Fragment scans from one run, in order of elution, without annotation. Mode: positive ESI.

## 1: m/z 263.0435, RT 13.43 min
| MZ | I(rel) |
| --- | --- |
| 245.154 | 1000 |
| 113.106 | 214 |
| 149.082 | 169 |
| 163.065 | 109 |
| 244.117 | 108 |
| 235.299 | 96 |
| 207.169 | 66 |
| 185.091 | 63 |
| 145.090 | 53 |
| 201.246 | 53 |

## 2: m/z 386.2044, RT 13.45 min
| MZ | I(rel) |
| --- | --- |
| 215.140 | 1000 |
| 313.115 | 635 |
| 159.078 | 337 |
| 187.109 | 104 |
| 257.053 | 48 |
| 187.145 | 32 |
| 105.032 | 24 |
| 308.133 | 21 |
| 131.083 | 15 |
| 375.156 | 13 |

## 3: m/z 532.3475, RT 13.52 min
| MZ | I(rel) |
| --- | --- |
| 375.167 | 1000 |
| 431.228 | 623 |
| 487.290 | 161 |
| 319.104 | 67 |
| 532.346 | 20 |

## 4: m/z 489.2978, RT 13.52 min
| MZ | I(rel) |
| --- | --- |
| 377.173 | 1000 |
| 376.170 | 601 |
| 320.107 | 176 |
| 433.234 | 168 |
| 321.111 | 139 |
| 375.163 | 126 |
| 432.230 | 53 |
| 319.104 | 31 |
| 431.210 | 15 |
| 429.183 | 15 |

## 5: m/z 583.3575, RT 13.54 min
| MZ | I(rel) |
| --- | --- |
| 525.283 | 1000 |
| 565.294 | 203 |
| 523.188 | 79 |
| 566.233 | 56 |
| 526.304 | 49 |
| 540.545 | 46 |
| 480.413 | 38 |
| 394.684 | 38 |
| 548.522 | 34 |
| 177.085 | 27 |

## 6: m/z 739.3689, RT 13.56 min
| MZ | I(rel) |
| --- | --- |
| 545.360 | 1000 |
| 253.072 | 291 |
| 531.426 | 135 |
| 679.343 | 130 |
| 721.490 | 115 |
| 681.583 | 77 |
| 641.395 | 69 |
| 676.453 | 67 |
| 618.693 | 55 |
| 722.468 | 52 |

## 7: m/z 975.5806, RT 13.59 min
| MZ | I(rel) |
| --- | --- |
| 375.167 | 1000 |
| 376.170 | 977 |
| 432.232 | 408 |
| 377.172 | 374 |
| 431.227 | 340 |
| 433.235 | 180 |
| 319.104 | 120 |
| 320.108 | 98 |
| 488.291 | 62 |
| 489.296 | 38 |

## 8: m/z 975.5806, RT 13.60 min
| MZ | I(rel) |
| --- | --- |
| 488.305 | 1000 |
| 487.311 | 596 |
| 489.300 | 537 |
| 376.128 | 458 |
| 375.137 | 445 |
| 432.213 | 414 |
| 431.190 | 297 |
| 377.158 | 168 |
| 433.237 | 159 |
| 319.051 | 91 |

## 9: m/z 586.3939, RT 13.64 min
| MZ | I(rel) |
| --- | --- |
| 526.230 | 1000 |
| 487.339 | 766 |
| 525.239 | 430 |
| 545.241 | 344 |
| 569.449 | 333 |
| 568.466 | 227 |
| 527.296 | 224 |
| 431.379 | 120 |
| 528.256 | 91 |
| 543.140 | 66 |

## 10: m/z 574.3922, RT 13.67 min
| MZ | I(rel) |
| --- | --- |
| 487.274 | 1000 |
| 557.326 | 354 |
| 556.444 | 220 |
| 431.381 | 139 |
| 389.317 | 108 |
| 491.499 | 68 |
| 555.725 | 65 |
| 558.259 | 62 |
| 517.020 | 57 |
| 539.339 | 54 |

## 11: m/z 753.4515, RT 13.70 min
| MZ | I(rel) |
| --- | --- |
| 98.983 | 1000 |
| 155.044 | 259 |
| 211.106 | 243 |
| 267.168 | 119 |
| 133.084 | 59 |
| 531.253 | 55 |
| 277.211 | 35 |
| 233.183 | 18 |
| 432.220 | 18 |
| 415.177 | 18 |

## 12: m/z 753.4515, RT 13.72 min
| MZ | I(rel) |
| --- | --- |
| 267.122 | 1000 |
| 693.308 | 242 |
| 735.650 | 161 |
| 736.510 | 115 |
| 211.071 | 83 |
| 487.298 | 57 |
| 531.270 | 25 |
| 509.194 | 21 |
| 277.170 | 20 |
| 668.211 | 19 |

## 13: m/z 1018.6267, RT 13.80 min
| MZ | I(rel) |
| --- | --- |
| 531.284 | 1000 |
| 532.344 | 1000 |
| 1018.635 | 191 |
| 1015.915 | 52 |
| 533.239 | 38 |
| 819.325 | 36 |
| 959.612 | 30 |
| 852.805 | 27 |
| 973.669 | 26 |
| 997.061 | 26 |

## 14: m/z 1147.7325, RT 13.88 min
| MZ | I(rel) |
| --- | --- |
| 1129.599 | 1000 |
| 531.372 | 956 |
| 542.026 | 377 |
| 856.389 | 361 |
| 946.901 | 314 |
| 532.064 | 254 |
| 785.140 | 209 |
| 616.379 | 173 |
| 572.204 | 161 |
| 1111.637 | 161 |

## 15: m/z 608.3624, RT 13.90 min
| MZ | I(rel) |
| --- | --- |
| 590.783 | 1000 |
| 549.370 | 549 |
| 552.232 | 427 |
| 591.565 | 358 |
| 553.168 | 319 |
| 546.986 | 314 |
| 550.317 | 227 |
| 545.275 | 225 |
| 564.390 | 194 |
| 548.286 | 178 |

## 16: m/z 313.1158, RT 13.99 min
| MZ | I(rel) |
| --- | --- |
| 215.140 | 1000 |
| 172.167 | 589 |
| 159.078 | 446 |
| 142.157 | 443 |
| 117.068 | 364 |
| 91.053 | 306 |
| 187.109 | 168 |
| 217.098 | 130 |
| 105.032 | 122 |
| 187.146 | 90 |

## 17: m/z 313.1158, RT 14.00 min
| MZ | I(rel) |
| --- | --- |
| 215.072 | 1000 |
| 159.050 | 364 |
| 187.117 | 134 |
| 142.102 | 132 |
| 172.202 | 132 |
| 131.133 | 81 |
| 295.201 | 60 |
| 200.205 | 59 |
| 207.114 | 58 |
| 217.145 | 56 |

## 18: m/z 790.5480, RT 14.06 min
| MZ | I(rel) |
| --- | --- |
| 605.576 | 1000 |
| 773.553 | 118 |
| 772.666 | 51 |
| 703.372 | 41 |
| 459.256 | 33 |
| 606.549 | 32 |
| 532.440 | 31 |
| 731.368 | 27 |
| 645.140 | 22 |
| 748.210 | 20 |

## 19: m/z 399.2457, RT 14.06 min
| MZ | I(rel) |
| --- | --- |
| 199.070 | 1000 |
| 143.008 | 263 |
| 101.095 | 175 |
| 299.158 | 143 |
| 98.983 | 142 |
| 124.998 | 81 |
| 111.043 | 45 |
| 243.096 | 39 |
| 129.053 | 30 |
| 101.058 | 28 |

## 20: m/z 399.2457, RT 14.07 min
| MZ | I(rel) |
| --- | --- |
| 299.089 | 1000 |
| 300.211 | 175 |
| 199.081 | 165 |
| 255.212 | 90 |
| 391.245 | 88 |
| 358.398 | 60 |
| 244.288 | 55 |
| 381.214 | 52 |
| 236.133 | 51 |
| 294.193 | 49 |

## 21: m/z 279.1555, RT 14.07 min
| MZ | I(rel) |
| --- | --- |
| 149.021 | 1000 |
| 95.084 | 27 |
| 123.115 | 21 |
| 121.100 | 19 |
| 261.217 | 16 |
| 135.114 | 15 |
| 109.100 | 14 |
| 243.209 | 14 |
| 201.041 | 12 |
| 105.032 | 12 |

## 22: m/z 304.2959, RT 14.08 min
| MZ | I(rel) |
| --- | --- |
| 304.296 | 1000 |
| 212.234 | 262 |
| 91.053 | 183 |

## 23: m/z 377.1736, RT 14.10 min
| MZ | I(rel) |
| --- | --- |
| 321.111 | 1000 |
| 377.173 | 758 |
| 320.108 | 330 |
| 265.048 | 315 |
| 264.046 | 229 |
| 263.042 | 65 |
| 319.104 | 30 |
| 119.084 | 30 |

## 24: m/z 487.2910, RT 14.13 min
| MZ | I(rel) |
| --- | --- |
| 375.167 | 1000 |
| 319.105 | 198 |
| 431.228 | 141 |
| 263.043 | 11 |

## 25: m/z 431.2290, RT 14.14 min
| MZ | I(rel) |
| --- | --- |
| 375.167 | 1000 |
| 319.105 | 577 |
| 98.983 | 140 |
| 263.044 | 93 |
| 208.949 | 29 |
| 431.229 | 12 |
| 210.947 | 11 |

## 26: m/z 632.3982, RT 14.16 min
| MZ | I(rel) |
| --- | --- |
| 614.340 | 1000 |
| 632.406 | 465 |
| 146.019 | 385 |
| 615.391 | 228 |
| 547.269 | 221 |
| 616.909 | 83 |
| 560.285 | 64 |
| 572.466 | 63 |
| 390.426 | 59 |
| 597.479 | 52 |

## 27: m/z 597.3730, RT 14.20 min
| MZ | I(rel) |
| --- | --- |
| 541.211 | 1000 |
| 580.556 | 399 |
| 570.117 | 355 |
| 509.768 | 282 |
| 543.407 | 250 |
| 539.339 | 238 |
| 536.943 | 217 |
| 411.293 | 210 |
| 561.505 | 194 |
| 449.537 | 159 |

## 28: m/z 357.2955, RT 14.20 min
| MZ | I(rel) |
| --- | --- |
| 226.213 | 1000 |
| 115.037 | 723 |
| 105.032 | 317 |
| 181.098 | 236 |
| 217.098 | 125 |
| 287.004 | 111 |
| 316.852 | 100 |
| 91.053 | 90 |
| 357.290 | 57 |
| 219.113 | 52 |

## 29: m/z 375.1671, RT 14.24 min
| MZ | I(rel) |
| --- | --- |
| 319.105 | 1000 |
| 375.167 | 567 |
| 263.043 | 463 |

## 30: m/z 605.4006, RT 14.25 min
| MZ | I(rel) |
| --- | --- |
| 95.084 | 1000 |
| 109.100 | 667 |
| 265.249 | 556 |
| 97.100 | 439 |
| 123.115 | 356 |
| 121.099 | 346 |
| 135.115 | 339 |
| 563.215 | 339 |
| 111.115 | 251 |
| 267.265 | 213 |

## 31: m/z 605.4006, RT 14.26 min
| MZ | I(rel) |
| --- | --- |
| 547.369 | 1000 |
| 546.372 | 234 |
| 265.274 | 176 |
| 562.351 | 155 |
| 545.410 | 117 |
| 549.244 | 106 |
| 587.353 | 91 |
| 509.322 | 73 |
| 588.320 | 66 |
| 267.208 | 58 |

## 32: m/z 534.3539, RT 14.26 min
| MZ | I(rel) |
| --- | --- |
| 377.173 | 1000 |
| 433.234 | 910 |
| 376.170 | 717 |
| 432.232 | 398 |
| 489.296 | 294 |
| 375.167 | 183 |
| 534.349 | 40 |
| 320.109 | 39 |
| 488.294 | 33 |
| 321.111 | 33 |

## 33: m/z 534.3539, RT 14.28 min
| MZ | I(rel) |
| --- | --- |
| 489.363 | 1000 |
| 488.393 | 207 |
| 433.283 | 203 |
| 432.328 | 66 |
| 431.225 | 19 |
| 517.437 | 15 |
| 487.242 | 12 |

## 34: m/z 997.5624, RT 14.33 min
| MZ | I(rel) |
| --- | --- |
| 510.274 | 1000 |
| 511.277 | 562 |
| 509.270 | 499 |
| 531.253 | 123 |
| 375.149 | 91 |
| 376.154 | 67 |
| 432.229 | 53 |
| 504.315 | 42 |
| 148.055 | 38 |
| 274.875 | 37 |

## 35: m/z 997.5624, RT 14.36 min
| MZ | I(rel) |
| --- | --- |
| 510.306 | 1000 |
| 511.273 | 628 |
| 509.316 | 610 |
| 512.009 | 18 |
| 961.619 | 14 |
| 453.240 | 14 |
| 454.243 | 13 |
| 937.319 | 11 |
| 953.184 | 10 |
| 979.675 | 10 |

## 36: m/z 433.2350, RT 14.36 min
| MZ | I(rel) |
| --- | --- |
| 98.983 | 1000 |
| 210.947 | 351 |
| 208.950 | 260 |
| 320.915 | 78 |
| 322.912 | 56 |
| 212.944 | 41 |
| 244.994 | 36 |
| 377.086 | 34 |
| 377.173 | 31 |
| 147.115 | 19 |

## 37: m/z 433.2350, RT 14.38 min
| MZ | I(rel) |
| --- | --- |
| 377.162 | 1000 |
| 376.180 | 304 |
| 320.827 | 213 |
| 322.959 | 130 |
| 210.946 | 29 |
| 318.987 | 24 |
| 375.382 | 23 |
| 208.970 | 17 |
| 379.080 | 10 |

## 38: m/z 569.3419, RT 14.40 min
| MZ | I(rel) |
| --- | --- |
| 511.321 | 1000 |
| 560.460 | 299 |
| 510.397 | 238 |
| 551.390 | 111 |
| 393.070 | 94 |
| 552.320 | 54 |
| 513.235 | 50 |
| 512.168 | 39 |
| 509.340 | 38 |
| 527.256 | 28 |

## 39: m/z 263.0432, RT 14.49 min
| MZ | I(rel) |
| --- | --- |
| 245.149 | 1000 |
| 189.238 | 213 |
| 119.098 | 210 |
| 217.059 | 206 |
| 163.100 | 153 |
| 95.111 | 140 |
| 183.170 | 98 |
| 135.115 | 78 |
| 187.068 | 72 |
| 203.223 | 62 |

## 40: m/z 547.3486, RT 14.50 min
| MZ | I(rel) |
| --- | --- |
| 487.307 | 1000 |
| 538.458 | 207 |
| 488.214 | 137 |
| 529.408 | 121 |
| 485.377 | 56 |
| 515.312 | 49 |
| 530.467 | 48 |
| 489.354 | 42 |
| 449.317 | 36 |
| 528.502 | 33 |

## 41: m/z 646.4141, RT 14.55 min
| MZ | I(rel) |
| --- | --- |
| 628.514 | 1000 |
| 160.159 | 773 |
| 586.396 | 582 |
| 142.114 | 241 |
| 602.438 | 205 |
| 601.230 | 196 |
| 611.506 | 181 |
| 625.374 | 143 |
| 638.115 | 142 |
| 303.172 | 122 |

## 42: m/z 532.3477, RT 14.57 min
| MZ | I(rel) |
| --- | --- |
| 375.167 | 1000 |
| 431.228 | 600 |
| 487.290 | 162 |
| 319.105 | 63 |
| 532.346 | 18 |

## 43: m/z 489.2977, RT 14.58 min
| MZ | I(rel) |
| --- | --- |
| 377.173 | 1000 |
| 376.170 | 613 |
| 433.234 | 175 |
| 321.110 | 157 |
| 320.108 | 143 |
| 375.165 | 108 |
| 319.103 | 68 |
| 432.231 | 48 |
| 267.087 | 15 |
| 278.215 | 14 |

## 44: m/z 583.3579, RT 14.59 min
| MZ | I(rel) |
| --- | --- |
| 525.358 | 1000 |
| 565.358 | 290 |
| 473.162 | 101 |
| 566.512 | 98 |
| 527.241 | 69 |
| 523.415 | 51 |
| 449.224 | 35 |
| 353.091 | 33 |
| 487.325 | 30 |
| 450.323 | 30 |

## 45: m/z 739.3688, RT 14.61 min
| MZ | I(rel) |
| --- | --- |
| 545.325 | 1000 |
| 253.075 | 171 |
| 721.500 | 110 |
| 679.135 | 74 |
| 712.459 | 61 |
| 195.014 | 56 |
| 681.412 | 56 |
| 728.965 | 31 |
| 695.146 | 31 |
| 509.435 | 30 |

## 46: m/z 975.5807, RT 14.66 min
| MZ | I(rel) |
| --- | --- |
| 376.170 | 1000 |
| 375.167 | 905 |
| 432.232 | 387 |
| 431.228 | 354 |
| 377.172 | 351 |
| 433.235 | 174 |
| 319.106 | 101 |
| 320.110 | 81 |
| 488.294 | 53 |
| 531.252 | 28 |

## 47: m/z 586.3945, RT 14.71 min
| MZ | I(rel) |
| --- | --- |
| 569.279 | 1000 |
| 526.319 | 275 |
| 487.388 | 212 |
| 547.219 | 90 |
| 525.210 | 72 |
| 545.267 | 62 |
| 527.297 | 43 |
| 551.323 | 42 |
| 431.284 | 41 |
| 530.205 | 38 |

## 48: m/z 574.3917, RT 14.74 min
| MZ | I(rel) |
| --- | --- |
| 487.305 | 1000 |
| 557.286 | 557 |
| 556.290 | 353 |
| 539.322 | 171 |
| 519.133 | 102 |
| 489.042 | 101 |
| 532.227 | 93 |
| 565.895 | 91 |
| 516.369 | 79 |
| 416.213 | 73 |

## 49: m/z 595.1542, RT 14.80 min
| MZ | I(rel) |
| --- | --- |
| 539.121 | 1000 |
| 565.182 | 389 |
| 335.104 | 382 |
| 483.067 | 148 |
| 577.378 | 114 |
| 279.042 | 113 |
| 388.990 | 82 |
| 509.105 | 80 |
| 271.205 | 75 |
| 566.256 | 71 |

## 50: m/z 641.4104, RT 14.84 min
| MZ | I(rel) |
| --- | --- |
| 623.319 | 1000 |
| 624.176 | 642 |
| 556.043 | 625 |
| 585.331 | 610 |
| 596.321 | 548 |
| 543.396 | 545 |
| 545.511 | 539 |
| 633.095 | 536 |
| 581.755 | 420 |
| 609.446 | 371 |

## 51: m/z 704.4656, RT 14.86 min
| MZ | I(rel) |
| --- | --- |
| 687.360 | 1000 |
| 545.450 | 268 |
| 686.141 | 245 |
| 510.389 | 172 |
| 184.169 | 170 |
| 531.289 | 155 |
| 618.721 | 152 |
| 646.405 | 112 |
| 638.603 | 104 |
| 227.142 | 102 |

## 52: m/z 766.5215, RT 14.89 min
| MZ | I(rel) |
| --- | --- |
| 133.084 | 1000 |
| 291.228 | 704 |
| 247.202 | 538 |
| 177.110 | 229 |
| 121.063 | 180 |
| 147.078 | 148 |
| 165.088 | 147 |
| 131.069 | 97 |
| 273.217 | 94 |
| 149.094 | 78 |

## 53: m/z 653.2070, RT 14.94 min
| MZ | I(rel) |
| --- | --- |
| 597.305 | 1000 |
| 635.301 | 697 |
| 593.141 | 386 |
| 636.444 | 278 |
| 468.375 | 213 |
| 608.870 | 183 |
| 573.235 | 168 |
| 618.345 | 134 |
| 360.855 | 113 |
| 617.374 | 104 |

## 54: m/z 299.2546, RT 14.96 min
| MZ | I(rel) |
| --- | --- |
| 199.065 | 1000 |
| 281.249 | 759 |
| 253.243 | 328 |
| 221.098 | 213 |
| 282.319 | 169 |
| 263.101 | 117 |
| 220.121 | 108 |
| 267.293 | 87 |
| 239.123 | 86 |
| 183.069 | 66 |

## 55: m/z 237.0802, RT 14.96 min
| MZ | I(rel) |
| --- | --- |
| 195.033 | 1000 |
| 116.966 | 562 |
| 237.080 | 124 |
| 134.977 | 88 |
| 152.987 | 23 |
| 227.922 | 18 |

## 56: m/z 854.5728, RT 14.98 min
| MZ | I(rel) |
| --- | --- |
| 133.084 | 1000 |
| 247.202 | 925 |
| 291.228 | 525 |
| 121.063 | 344 |
| 147.078 | 304 |
| 149.094 | 180 |
| 163.109 | 131 |
| 165.089 | 116 |
| 177.110 | 102 |
| 135.079 | 75 |

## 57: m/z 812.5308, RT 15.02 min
| MZ | I(rel) |
| --- | --- |
| 725.540 | 1000 |
| 795.607 | 995 |
| 627.597 | 950 |
| 207.928 | 851 |
| 605.611 | 744 |
| 714.702 | 610 |
| 794.760 | 165 |
| 790.460 | 68 |
| 606.352 | 49 |
| 751.782 | 44 |

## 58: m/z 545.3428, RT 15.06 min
| MZ | I(rel) |
| --- | --- |
| 527.369 | 1000 |
| 484.899 | 670 |
| 528.313 | 399 |
| 399.342 | 384 |
| 483.297 | 321 |
| 385.250 | 288 |
| 426.131 | 283 |
| 489.316 | 282 |
| 509.367 | 265 |
| 498.521 | 250 |

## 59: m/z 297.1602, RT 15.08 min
| MZ | I(rel) |
| --- | --- |
| 91.053 | 1000 |
| 205.098 | 459 |
| 193.099 | 378 |
| 219.114 | 210 |
| 181.099 | 183 |
| 129.068 | 112 |
| 167.083 | 97 |
| 115.053 | 45 |
| 105.069 | 36 |
| 141.068 | 27 |

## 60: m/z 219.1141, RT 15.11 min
| MZ | I(rel) |
| --- | --- |
| 91.120 | 1000 |
| 141.039 | 718 |
| 201.124 | 146 |
| 178.064 | 138 |
| 145.111 | 131 |
| 159.034 | 97 |
| 163.103 | 77 |
| 191.050 | 63 |
| 161.194 | 49 |
| 141.957 | 29 |

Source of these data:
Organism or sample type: Homo sapiens
Instrument: LTQ Orbitrap Velos
Preparation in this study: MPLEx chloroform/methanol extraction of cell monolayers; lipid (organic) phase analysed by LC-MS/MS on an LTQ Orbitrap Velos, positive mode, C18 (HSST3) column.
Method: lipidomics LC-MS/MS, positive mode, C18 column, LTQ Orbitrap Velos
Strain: Calu-3
Material: cultured lung cells, lipid extract
Treatment: pandemic H1N1 influenza virus (Cal04)
Extract: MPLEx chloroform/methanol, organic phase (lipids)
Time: 48 h
Study: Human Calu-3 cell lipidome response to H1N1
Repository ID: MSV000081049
